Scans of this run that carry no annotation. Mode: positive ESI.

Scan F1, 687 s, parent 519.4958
mass | Relative intensity
---: | ---:
199.151 | 24
227.054 | 27
251.005 | 21
267.996 | 22
348.387 | 33
349.353 | 19
355.993 | 26
363.105 | 19
378.092 | 21
385.326 | 24
385.362 | 24
405.057 | 25
438.389 | 26
439.712 | 24
455.986 | 28
481.507 | 21
482.277 | 28
514.430 | 32
516.761 | 26
517.619 | 54
517.700 | 100

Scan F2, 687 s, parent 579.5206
mass | Relative intensity
---: | ---:
111.137 | 13
147.185 | 13
159.041 | 13
227.067 | 21
230.155 | 13
295.071 | 11
318.235 | 12
353.092 | 16
376.117 | 25
414.973 | 14
461.652 | 31
462.657 | 12
473.577 | 12
494.799 | 11
510.365 | 15
515.089 | 12
531.708 | 11
536.835 | 24
537.829 | 12
541.719 | 26
559.741 | 19
577.758 | 100

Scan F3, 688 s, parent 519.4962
mass | Relative intensity
---: | ---:
161.046 | 61
239.264 | 61
319.291 | 64
329.011 | 71
386.366 | 70
407.018 | 59
423.201 | 77
429.490 | 56
441.529 | 59
453.421 | 56
461.507 | 56
473.442 | 59
477.543 | 59
494.064 | 73
516.598 | 61
517.453 | 63
517.575 | 77
517.620 | 97
517.707 | 100

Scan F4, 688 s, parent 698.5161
mass | Relative intensity
---: | ---:
164.193 | 16
227.059 | 80
263.265 | 16
301.113 | 19
330.899 | 19
363.103 | 22
388.294 | 20
389.315 | 18
397.103 | 16
431.119 | 100
499.138 | 19
567.166 | 80
590.370 | 17
626.567 | 16
633.538 | 16
635.184 | 16
695.789 | 23
695.877 | 17
696.342 | 46
696.740 | 22
696.872 | 27
696.973 | 20

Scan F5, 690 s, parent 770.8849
mass | Relative intensity
---: | ---:
147.185 | 8
159.041 | 24
203.205 | 10
227.060 | 100
228.059 | 12
234.259 | 9
243.151 | 9
273.232 | 11
363.102 | 30
431.124 | 24
437.198 | 10
473.294 | 8
499.146 | 22
549.528 | 9
567.163 | 33
635.193 | 10
649.689 | 10
701.722 | 10
703.247 | 10
757.978 | 9
768.851 | 8
769.089 | 10

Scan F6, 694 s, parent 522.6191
mass | Relative intensity
---: | ---:
184.976 | 4
519.725 | 100
520.728 | 56
520.836 | 7

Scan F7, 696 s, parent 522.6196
mass | Relative intensity
---: | ---:
184.981 | 2
227.067 | 2
248.115 | 2
261.711 | 2
321.012 | 4
357.321 | 2
380.388 | 2
389.039 | 2
412.031 | 2
457.076 | 3
478.766 | 2
487.881 | 2
506.103 | 2
506.721 | 2
519.498 | 2
519.725 | 100
520.730 | 70
520.834 | 3

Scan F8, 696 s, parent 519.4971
mass | Relative intensity
---: | ---:
130.050 | 21
159.039 | 26
174.170 | 23
211.137 | 25
217.028 | 31
227.791 | 30
310.142 | 25
318.066 | 22
366.105 | 21
380.120 | 26
386.062 | 21
393.388 | 27
402.893 | 21
453.516 | 26
489.531 | 25
498.558 | 23
516.071 | 23
516.726 | 55
517.462 | 25
517.627 | 67
517.724 | 100
517.777 | 24

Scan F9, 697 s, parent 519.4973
mass | Relative intensity
---: | ---:
159.039 | 14
219.025 | 16
227.063 | 15
253.000 | 14
276.031 | 20
317.133 | 14
317.289 | 19
340.834 | 18
364.138 | 20
390.893 | 15
394.850 | 21
425.722 | 14
433.689 | 14
454.547 | 15
477.529 | 14
501.782 | 14
505.172 | 16
516.608 | 16
516.722 | 100
517.561 | 14
517.619 | 17
517.724 | 69

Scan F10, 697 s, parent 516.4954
mass | Relative intensity
---: | ---:
109.148 | 68
121.161 | 60
166.164 | 67
176.032 | 56
233.293 | 55
252.996 | 59
351.154 | 64
359.828 | 61
402.182 | 57
420.287 | 56
429.651 | 65
442.070 | 59
444.678 | 60
445.909 | 67
446.325 | 61
447.297 | 60
449.514 | 60
461.675 | 59
480.281 | 100
513.556 | 68
514.557 | 57
514.773 | 100

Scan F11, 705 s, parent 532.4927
mass | Relative intensity
---: | ---:
156.986 | 22
158.962 | 44
197.976 | 30
226.954 | 100
256.808 | 19
287.202 | 20
295.285 | 28
307.820 | 25
314.244 | 23
318.787 | 19
363.166 | 21
384.260 | 20
415.874 | 19
449.969 | 22
488.482 | 24
494.563 | 25
529.319 | 21
529.559 | 32
529.835 | 19
530.302 | 21
530.380 | 20
530.529 | 69

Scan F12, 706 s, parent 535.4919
mass | Relative intensity
---: | ---:
180.090 | 5
226.950 | 10
231.081 | 4
256.278 | 4
265.963 | 6
281.055 | 4
362.932 | 6
430.912 | 4
444.080 | 5
471.794 | 4
489.810 | 4
519.272 | 4
532.186 | 4
532.260 | 6
532.358 | 10
532.469 | 70
532.533 | 6
532.862 | 6
533.353 | 10
533.463 | 100
533.540 | 7
533.829 | 5

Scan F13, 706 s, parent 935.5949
mass | Relative intensity
---: | ---:
226.952 | 10
477.260 | 8
492.258 | 7
503.243 | 100
504.249 | 39
505.241 | 7
520.246 | 10
521.251 | 11
553.239 | 8
563.260 | 9
566.885 | 8
606.279 | 12
607.253 | 24
608.259 | 14
634.876 | 13
636.295 | 15
675.277 | 8
693.295 | 59
694.291 | 19
831.539 | 7
918.561 | 16
933.572 | 16

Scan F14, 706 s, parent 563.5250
mass | Relative intensity
---: | ---:
90.983 | 22
158.964 | 40
226.951 | 100
249.144 | 17
271.987 | 15
282.309 | 16
292.970 | 17
294.939 | 46
330.837 | 16
362.924 | 66
364.938 | 19
374.174 | 15
401.357 | 16
420.876 | 15
430.364 | 17
430.911 | 87
431.922 | 23
476.037 | 17
498.899 | 22
519.450 | 29
545.078 | 18
561.400 | 62

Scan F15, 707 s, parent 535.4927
mass | Relative intensity
---: | ---:
226.952 | 11
265.962 | 12
268.163 | 5
362.921 | 7
403.194 | 4
416.193 | 5
444.074 | 6
445.084 | 4
453.772 | 5
471.790 | 7
492.553 | 5
494.488 | 4
532.363 | 9
532.402 | 9
532.469 | 67
532.544 | 14
532.852 | 5
533.322 | 10
533.356 | 7
533.465 | 100
533.683 | 4
533.964 | 7

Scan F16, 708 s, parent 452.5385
mass | Relative intensity
---: | ---:
145.098 | 46
158.964 | 51
174.109 | 55
187.071 | 41
214.251 | 46
216.927 | 42
226.949 | 100
242.280 | 50
267.147 | 38
343.131 | 44
349.185 | 38
385.184 | 38
417.022 | 38
417.428 | 43
450.280 | 35
450.407 | 40

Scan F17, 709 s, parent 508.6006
mass | Relative intensity
---: | ---:
113.062 | 100
155.066 | 53
201.070 | 53
226.947 | 63
257.270 | 56
372.175 | 54
373.393 | 56
376.414 | 54
381.412 | 56
417.682 | 59
428.051 | 81
437.253 | 63
438.524 | 66
440.150 | 63
445.017 | 64
455.464 | 61
466.326 | 54
466.502 | 63
471.342 | 61
505.325 | 56
506.266 | 77
506.524 | 57

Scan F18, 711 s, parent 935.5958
mass | Relative intensity
---: | ---:
226.950 | 12
362.921 | 8
503.242 | 100
504.247 | 39
505.245 | 8
518.221 | 8
520.246 | 7
534.218 | 7
547.225 | 9
606.283 | 7
607.249 | 25
608.255 | 17
636.288 | 21
637.294 | 7
649.296 | 7
693.287 | 52
694.294 | 23
695.293 | 11
887.572 | 10
888.567 | 7
918.580 | 7
933.571 | 35

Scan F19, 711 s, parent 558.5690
mass | Relative intensity
---: | ---:
165.158 | 12
275.268 | 11
293.288 | 12
332.354 | 13
401.409 | 15
402.421 | 13
421.403 | 13
427.424 | 46
428.431 | 28
451.444 | 16
454.426 | 12
459.453 | 35
469.423 | 11
477.466 | 100
478.470 | 65
481.470 | 13
495.475 | 79
496.481 | 20
513.485 | 68
514.489 | 22
515.490 | 16
555.342 | 11

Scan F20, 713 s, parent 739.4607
mass | Relative intensity
---: | ---:
90.973 | 4
105.066 | 6
158.963 | 16
226.951 | 28
267.224 | 5
356.312 | 4
362.916 | 5
430.911 | 5
502.972 | 5
511.376 | 5
535.467 | 100
536.402 | 7
536.474 | 33
537.470 | 8
537.703 | 5
538.477 | 4
545.991 | 5
568.300 | 5
735.515 | 3
736.500 | 3
737.495 | 7
737.541 | 4

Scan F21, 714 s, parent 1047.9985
mass | Relative intensity
---: | ---:
535.471 | 100
536.229 | 2
536.473 | 73
537.474 | 12

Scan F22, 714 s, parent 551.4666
mass | Relative intensity
---: | ---:
216.098 | 57
226.945 | 44
254.284 | 49
267.967 | 57
270.272 | 49
379.373 | 50
416.082 | 54
481.264 | 57
509.556 | 44
515.269 | 67
534.538 | 45
548.471 | 100
549.441 | 41

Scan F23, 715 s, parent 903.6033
mass | Relative intensity
---: | ---:
347.901 | 10
503.357 | 11
504.348 | 15
515.368 | 12
521.376 | 10
535.596 | 34
559.373 | 22
591.391 | 15
595.778 | 10
623.465 | 11
807.736 | 14
810.724 | 14
811.744 | 10
825.728 | 47
826.733 | 18
826.826 | 10
827.726 | 15
853.717 | 20
854.732 | 26
885.762 | 100
886.768 | 38
887.763 | 30

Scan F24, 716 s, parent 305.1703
mass | Relative intensity
---: | ---:
262.205 | 52
303.177 | 100
303.210 | 44

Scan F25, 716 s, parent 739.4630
mass | Relative intensity
---: | ---:
90.998 | 4
159.001 | 14
227.005 | 31
227.183 | 3
228.012 | 3
229.194 | 3
405.704 | 3
431.017 | 3
499.023 | 3
535.597 | 100
536.602 | 34
537.608 | 8
595.846 | 3
605.363 | 4
669.565 | 3
672.777 | 3
735.656 | 3
736.642 | 3
737.660 | 3

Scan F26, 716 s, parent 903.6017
mass | Relative intensity
---: | ---:
503.491 | 15
513.476 | 11
531.502 | 13
535.729 | 53
536.733 | 27
591.541 | 19
592.588 | 15
635.170 | 13
703.205 | 12
739.784 | 11
772.196 | 12
807.901 | 14
808.918 | 19
809.928 | 22
810.932 | 11
825.932 | 45
826.931 | 39
853.938 | 21
854.931 | 15
885.978 | 100
886.984 | 70
887.987 | 25

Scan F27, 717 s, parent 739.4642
mass | Relative intensity
---: | ---:
130.048 | 4
159.041 | 7
178.204 | 5
206.147 | 5
227.059 | 48
231.199 | 6
266.090 | 5
409.468 | 5
498.339 | 5
529.878 | 5
533.688 | 6
535.726 | 100
536.006 | 5
536.726 | 48
536.804 | 6
537.728 | 10
627.096 | 5
672.755 | 5
672.842 | 5
735.844 | 5
736.844 | 8
737.859 | 7

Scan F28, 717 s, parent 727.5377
mass | Relative intensity
---: | ---:
123.099 | 4
217.212 | 9
254.001 | 5
401.471 | 4
420.319 | 5
494.693 | 4
535.729 | 13
593.116 | 4
599.640 | 4
657.695 | 4
668.162 | 4
685.595 | 4
685.764 | 100
685.866 | 3
686.628 | 5
686.771 | 45
686.964 | 3
687.775 | 20
688.778 | 3
690.096 | 4
725.364 | 4

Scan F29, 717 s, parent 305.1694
mass | Relative intensity
---: | ---:
173.104 | 48
211.791 | 52
259.243 | 56
303.254 | 100
303.290 | 39

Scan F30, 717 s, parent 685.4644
mass | Relative intensity
---: | ---:
157.186 | 26
162.987 | 19
227.049 | 20
274.310 | 24
351.321 | 24
390.164 | 18
431.113 | 19
464.562 | 19
469.005 | 19
481.438 | 23
518.289 | 22
535.717 | 30
607.917 | 18
629.686 | 20
652.178 | 25
664.765 | 20
681.743 | 20
681.894 | 30
682.899 | 35
683.768 | 100
683.851 | 18
683.896 | 51

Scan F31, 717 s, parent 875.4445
mass | Relative intensity
---: | ---:
95.133 | 8
134.954 | 7
159.038 | 41
166.156 | 8
198.183 | 8
217.208 | 27
227.060 | 49
266.089 | 10
318.392 | 7
363.103 | 43
480.329 | 9
535.729 | 100
536.729 | 46
536.825 | 7
537.731 | 13
538.736 | 8
539.429 | 7
567.173 | 8
638.589 | 7
672.770 | 10
739.780 | 12
761.139 | 10

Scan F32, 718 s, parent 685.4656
mass | Relative intensity
---: | ---:
149.031 | 11
184.977 | 13
217.026 | 10
227.063 | 10
259.201 | 11
276.288 | 11
329.401 | 11
371.336 | 12
434.471 | 10
484.574 | 11
498.527 | 11
511.674 | 11
595.687 | 13
597.633 | 10
599.669 | 11
620.705 | 10
641.877 | 12
667.929 | 11
681.888 | 29
682.028 | 13
682.892 | 18
683.766 | 100

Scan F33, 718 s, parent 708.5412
mass | Relative intensity
---: | ---:
271.264 | 3
363.115 | 3
366.294 | 3
383.328 | 4
439.412 | 21
440.420 | 19
494.542 | 3
495.504 | 100
496.505 | 33
497.509 | 5
551.593 | 66
552.599 | 19
553.604 | 6
607.680 | 19
608.686 | 8
609.691 | 4
639.699 | 5
663.015 | 3
663.772 | 61
664.774 | 34
665.774 | 7
706.816 | 4

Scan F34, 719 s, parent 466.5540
mass | Relative intensity
---: | ---:
130.050 | 56
199.181 | 47
227.059 | 33
228.060 | 52
245.737 | 76
266.089 | 53
415.958 | 44
428.504 | 68
439.765 | 48
451.666 | 46
463.523 | 32
464.007 | 60
464.531 | 100

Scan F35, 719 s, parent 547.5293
mass | Relative intensity
---: | ---:
173.170 | 44
244.064 | 44
269.863 | 57
288.325 | 47
357.316 | 40
375.445 | 52
389.066 | 47
431.117 | 50
460.681 | 40
465.479 | 49
477.696 | 44
482.481 | 55
491.686 | 40
511.066 | 48
535.736 | 55
544.734 | 31
544.778 | 42
545.625 | 100
545.809 | 43

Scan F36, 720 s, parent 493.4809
mass | Relative intensity
---: | ---:
184.975 | 72
190.966 | 65
227.062 | 75
270.334 | 59
293.098 | 72
305.259 | 55
334.380 | 63
347.080 | 69
349.067 | 56
410.056 | 56
415.707 | 89
434.389 | 56
443.950 | 54
445.680 | 65
447.056 | 55
453.180 | 63
454.104 | 62
459.659 | 78
477.698 | 93
488.258 | 58
490.540 | 56
493.477 | 100

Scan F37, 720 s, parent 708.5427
mass | Relative intensity
---: | ---:
383.325 | 3
439.415 | 18
440.416 | 4
441.420 | 2
495.504 | 100
496.508 | 31
497.510 | 4
551.596 | 46
552.597 | 17
553.602 | 6
607.684 | 13
608.686 | 7
663.773 | 50
663.868 | 2
664.776 | 29
665.781 | 7

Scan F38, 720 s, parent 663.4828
mass | Relative intensity
---: | ---:
159.039 | 13
235.247 | 8
267.240 | 9
363.097 | 17
383.324 | 18
384.325 | 20
423.385 | 8
431.122 | 15
439.411 | 61
440.414 | 22
495.506 | 100
496.510 | 32
551.590 | 17
552.594 | 10
565.566 | 8
576.646 | 10
607.688 | 24
608.694 | 21
609.693 | 8
634.259 | 8
660.849 | 10
661.766 | 10

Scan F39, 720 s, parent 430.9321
mass | Relative intensity
---: | ---:
105.118 | 5
122.157 | 5
131.147 | 5
159.040 | 30
208.162 | 5
210.180 | 9
227.058 | 100
228.058 | 6
238.876 | 6
291.348 | 5
331.011 | 5
343.337 | 7
363.103 | 5
367.255 | 6
375.372 | 6
415.476 | 7
428.491 | 5
429.370 | 5
429.417 | 4

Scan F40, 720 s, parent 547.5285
mass | Relative intensity
---: | ---:
142.121 | 35
165.169 | 53
242.995 | 35
277.281 | 43
287.278 | 33
291.909 | 37
308.985 | 33
312.378 | 39
331.341 | 47
377.345 | 35
465.467 | 36
470.419 | 36
478.689 | 42
481.492 | 30
493.706 | 35
511.098 | 50
520.239 | 50
544.750 | 31
545.562 | 38
545.623 | 100
545.745 | 30
545.844 | 28

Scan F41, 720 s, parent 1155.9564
mass | Relative intensity
---: | ---:
159.039 | 3
201.040 | 3
227.065 | 4
363.102 | 3
431.124 | 5
460.814 | 4
470.152 | 4
473.559 | 4
493.697 | 71
494.701 | 23
494.803 | 24
495.697 | 11
495.811 | 11
496.811 | 6
535.720 | 4
685.764 | 100
686.769 | 30
687.321 | 4
687.769 | 17
687.935 | 4
705.831 | 3
1077.821 | 4

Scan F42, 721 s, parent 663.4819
mass | Relative intensity
---: | ---:
121.049 | 9
227.064 | 15
307.255 | 8
327.237 | 10
363.099 | 38
383.323 | 34
384.374 | 8
431.120 | 11
439.415 | 56
440.421 | 17
441.411 | 8
457.066 | 9
493.700 | 22
495.503 | 100
496.507 | 36
498.580 | 8
551.596 | 16
552.594 | 10
607.682 | 88
608.683 | 48
609.689 | 11
661.776 | 22

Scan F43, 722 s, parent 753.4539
mass | Relative intensity
---: | ---:
177.217 | 5
202.825 | 5
217.030 | 5
227.062 | 12
420.446 | 5
449.104 | 5
481.503 | 6
487.151 | 6
499.136 | 5
652.580 | 5
680.704 | 6
685.764 | 100
685.839 | 5
686.770 | 27
687.765 | 16
688.775 | 7
690.195 | 5
690.844 | 5
710.833 | 5
726.808 | 7
751.378 | 7
751.862 | 5

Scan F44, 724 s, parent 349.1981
mass | Relative intensity
---: | ---:
126.956 | 73
283.083 | 71
285.231 | 68
325.040 | 100
347.349 | 57

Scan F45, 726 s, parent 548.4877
mass | Relative intensity
---: | ---:
150.198 | 46
159.189 | 51
227.058 | 88
277.069 | 45
333.297 | 38
400.737 | 45
478.572 | 37
481.402 | 36
481.496 | 97
483.512 | 39
487.691 | 40
523.486 | 42
532.828 | 40
533.812 | 57
545.631 | 42
545.814 | 38
546.621 | 31
546.752 | 100

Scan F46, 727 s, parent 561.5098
mass | Relative intensity
---: | ---:
111.111 | 45
135.180 | 39
147.184 | 41
271.117 | 43
337.094 | 44
357.903 | 42
445.659 | 42
459.683 | 71
461.691 | 65
477.696 | 96
478.700 | 50
493.691 | 100
495.717 | 51
496.717 | 96
497.749 | 57
498.731 | 40
513.723 | 57
515.553 | 68
515.746 | 80
558.731 | 41
559.644 | 58
559.735 | 74

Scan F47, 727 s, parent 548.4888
mass | Relative intensity
---: | ---:
108.145 | 58
172.123 | 75
202.108 | 52
223.201 | 57
244.061 | 64
260.883 | 80
280.823 | 54
411.375 | 64
414.397 | 64
478.253 | 52
481.507 | 99
523.285 | 58
529.643 | 59
533.651 | 54
545.599 | 38
545.639 | 62
545.747 | 70
545.790 | 42
546.633 | 52
546.734 | 97
546.764 | 100

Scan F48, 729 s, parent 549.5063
mass | Relative intensity
---: | ---:
112.100 | 24
129.114 | 18
151.192 | 19
203.827 | 25
217.205 | 18
227.058 | 41
254.254 | 20
287.285 | 22
425.403 | 20
478.254 | 18
481.488 | 26
482.483 | 21
482.757 | 17
506.796 | 18
513.067 | 17
520.834 | 18
521.843 | 19
538.976 | 23
543.770 | 22
546.635 | 24
547.392 | 17
547.760 | 100

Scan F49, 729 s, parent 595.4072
mass | Relative intensity
---: | ---:
159.039 | 96
177.198 | 55
227.061 | 62
295.076 | 81
363.096 | 89
377.322 | 49
391.155 | 43
429.444 | 56
456.495 | 64
459.192 | 45
481.586 | 44
492.777 | 70
493.789 | 79
495.782 | 43
525.534 | 100
535.732 | 45
553.651 | 53
564.127 | 44
575.843 | 47
593.649 | 46
593.702 | 45
593.797 | 74

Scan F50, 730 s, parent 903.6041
mass | Relative intensity
---: | ---:
227.059 | 10
460.447 | 34
461.449 | 15
492.488 | 53
493.491 | 14
505.464 | 20
519.488 | 38
520.496 | 100
521.501 | 29
547.531 | 16
548.539 | 16
549.541 | 11
574.528 | 9
575.543 | 12
593.558 | 18
606.574 | 60
607.578 | 23
635.591 | 22
636.596 | 10
703.687 | 9
885.980 | 13
886.984 | 19

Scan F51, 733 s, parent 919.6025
mass | Relative intensity
---: | ---:
227.060 | 7
266.087 | 4
363.104 | 4
477.481 | 4
503.482 | 4
517.518 | 5
518.481 | 4
531.490 | 10
559.506 | 5
591.543 | 46
592.545 | 12
593.547 | 5
627.564 | 5
659.598 | 9
677.619 | 12
678.628 | 7
827.924 | 4
855.947 | 12
856.952 | 12
857.966 | 5
899.984 | 6
918.018 | 100

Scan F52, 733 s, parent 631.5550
mass | Relative intensity
---: | ---:
157.066 | 8
159.039 | 49
165.171 | 11
179.196 | 8
219.041 | 10
221.242 | 10
227.058 | 100
244.051 | 8
294.113 | 9
359.346 | 9
363.099 | 88
431.116 | 56
432.137 | 8
486.560 | 11
493.685 | 9
499.145 | 15
565.720 | 9
595.040 | 9
600.169 | 9
629.670 | 75
629.812 | 14
629.931 | 9

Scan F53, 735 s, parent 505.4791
mass | Relative intensity
---: | ---:
178.214 | 51
184.983 | 46
232.210 | 55
243.038 | 45
299.119 | 51
301.313 | 44
318.800 | 70
371.340 | 43
375.363 | 54
393.133 | 44
421.433 | 48
437.397 | 43
437.443 | 100
439.361 | 84
446.483 | 43
470.712 | 54
502.594 | 51
502.680 | 46
503.520 | 95
503.573 | 44
503.604 | 67
503.674 | 48

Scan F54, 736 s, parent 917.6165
mass | Relative intensity
---: | ---:
179.119 | 16
227.057 | 33
331.314 | 19
503.477 | 21
504.494 | 18
531.493 | 30
533.743 | 18
534.500 | 25
535.476 | 18
561.528 | 21
591.541 | 100
592.549 | 51
622.571 | 22
677.626 | 57
678.620 | 16
850.943 | 17
855.948 | 42
868.952 | 21
869.909 | 19
902.997 | 39
903.996 | 36
905.030 | 19

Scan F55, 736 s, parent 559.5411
mass | Relative intensity
---: | ---:
122.981 | 32
236.249 | 37
295.073 | 34
323.268 | 38
327.034 | 38
353.063 | 34
355.060 | 54
363.023 | 54
391.390 | 38
422.082 | 32
427.490 | 35
441.490 | 36
447.441 | 33
459.679 | 32
477.697 | 100
486.406 | 43
493.676 | 38
495.727 | 56
513.728 | 32
520.024 | 36
557.593 | 44
557.730 | 38

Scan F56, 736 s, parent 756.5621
mass | Relative intensity
---: | ---:
105.119 | 38
159.036 | 40
227.057 | 100
229.062 | 43
261.233 | 37
266.090 | 44
277.257 | 38
295.080 | 46
309.145 | 38
330.394 | 38
363.094 | 68
431.119 | 41
478.670 | 37
505.706 | 36
523.843 | 38
549.762 | 61
567.160 | 48
569.148 | 39
625.152 | 37
666.097 | 38
690.087 | 36
754.154 | 38

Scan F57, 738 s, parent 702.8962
mass | Relative intensity
---: | ---:
90.111 | 9
138.163 | 10
159.038 | 28
227.059 | 100
363.095 | 41
364.108 | 9
402.941 | 8
429.141 | 13
431.119 | 96
432.124 | 20
466.772 | 9
470.155 | 8
495.500 | 14
500.155 | 11
567.142 | 20
633.789 | 8
646.881 | 8
672.667 | 10
699.767 | 9
700.305 | 9
700.820 | 10
701.090 | 10

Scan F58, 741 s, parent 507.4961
mass | Relative intensity
---: | ---:
227.060 | 14
266.106 | 19
301.362 | 15
306.125 | 15
323.044 | 14
346.168 | 16
373.342 | 16
428.855 | 15
437.449 | 19
438.448 | 29
438.477 | 20
439.363 | 26
441.512 | 17
459.444 | 19
469.571 | 15
478.676 | 16
485.162 | 20
499.918 | 15
504.757 | 21
505.561 | 27
505.697 | 100
505.750 | 24

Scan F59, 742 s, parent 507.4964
mass | Relative intensity
---: | ---:
159.196 | 12
227.061 | 31
305.108 | 10
353.072 | 11
437.445 | 12
441.509 | 20
443.496 | 11
490.401 | 11
503.687 | 14
504.579 | 11
504.758 | 14
505.501 | 13
505.577 | 14
505.699 | 100
505.759 | 18

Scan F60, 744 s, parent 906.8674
mass | Relative intensity
---: | ---:
159.039 | 14
227.060 | 100
228.066 | 13
295.074 | 16
337.094 | 10
363.100 | 37
431.116 | 20
486.451 | 11
487.492 | 10
519.476 | 11
540.539 | 10
564.524 | 10
567.162 | 16
593.581 | 12
606.575 | 10
607.574 | 12
608.603 | 10
635.181 | 14
703.212 | 26
771.223 | 16
903.998 | 28
904.996 | 32

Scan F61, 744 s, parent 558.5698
mass | Relative intensity
---: | ---:
140.030 | 53
159.037 | 61
219.024 | 77
227.061 | 80
228.065 | 47
271.100 | 57
285.052 | 48
353.067 | 84
357.320 | 52
419.906 | 46
421.098 | 58
472.472 | 52
477.695 | 92
491.697 | 62
509.686 | 52
517.214 | 53
524.506 | 48
526.578 | 49
554.747 | 44
556.141 | 100
556.601 | 64
556.694 | 44

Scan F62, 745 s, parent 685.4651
mass | Relative intensity
---: | ---:
159.041 | 12
193.237 | 12
217.211 | 11
227.059 | 27
229.064 | 10
263.262 | 10
272.325 | 10
321.008 | 11
322.015 | 10
355.993 | 11
442.333 | 11
466.753 | 12
495.796 | 11
522.849 | 11
586.748 | 12
602.788 | 20
603.802 | 11
603.855 | 12
606.779 | 11
641.808 | 11
682.883 | 10
683.760 | 100

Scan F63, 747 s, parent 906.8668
mass | Relative intensity
---: | ---:
159.035 | 11
227.062 | 100
228.066 | 28
327.050 | 10
351.825 | 11
363.099 | 34
431.120 | 22
432.140 | 10
490.699 | 10
494.804 | 10
499.141 | 55
522.846 | 15
567.161 | 33
610.226 | 10
635.182 | 64
636.182 | 21
703.203 | 35
703.334 | 10
771.228 | 66
839.245 | 26
903.998 | 68
905.013 | 32

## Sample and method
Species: Cyanobacteria
MS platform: maXis
Preparation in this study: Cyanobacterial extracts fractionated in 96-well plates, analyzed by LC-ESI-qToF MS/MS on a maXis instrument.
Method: LC-ESI-qToF MS/MS, maXis
Dataset: Cyanobacteria
